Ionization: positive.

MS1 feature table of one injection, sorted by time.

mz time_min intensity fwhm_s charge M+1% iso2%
438.376 17.28 1.2e1 8 - - -
497.470 17.28 1.1e1 3 - - -
487.355 17.28 3.3e1 6 - - -
631.584 17.28 1.6e1 3 - - -
102.093 17.28 1.4e1 4 - - -
594.595 17.29 4.0e1 7 - - -
265.963 17.29 3.3e1 13 - - -
610.630 17.29 2.8e1 9 - - -
466.404 17.29 8.1e0 5 - - -
620.615 17.30 3.3e1 6 - - -
537.513 17.30 1.8e1 4 - - -
642.593 17.30 1.7e1 5 - - -
700.645 17.30 1.7e1 5 - - -
149.932 17.30 1.7e1 6 - - -
107.969 17.30 8.1e0 7 - - -
719.564 17.30 7.1e0 6 - - -
583.592 17.31 2.0e1 12 - - -
707.493 17.31 1.4e1 4 - - -
441.302 17.32 2.3e1 5 - - -
680.697 17.32 1.3e1 4 - - -
136.021 17.32 9.1e0 5 - - -
464.409 17.32 7.1e0 3 - - -
146.982 17.33 3.8e1 13 - - -
604.569 17.33 3.4e1 3 - - -
112.021 17.33 6.1e0 7 - - -
656.597 17.33 1.7e1 5 - - -
145.989 17.33 5.7e0 3 - - -
182.192 17.34 4.1e1 8 - - -
644.602 17.34 2.5e1 8 - - -
147.936 17.34 1.3e1 9 - - -
751.521 17.34 1.0e1 5 - - -
364.331 17.34 7.1e0 7 - - -
215.124 17.35 2.2e1 4 - - -
649.640 17.35 1.6e1 4 - - -
628.575 17.35 1.6e1 7 - - -
555.558 17.35 1.5e1 6 - - -
535.504 17.35 1.4e1 5 - - -
378.335 17.35 8.1e0 5 - - -
512.524 17.36 1.6e1 9 - - -
618.589 17.37 3.1e1 7 - - -
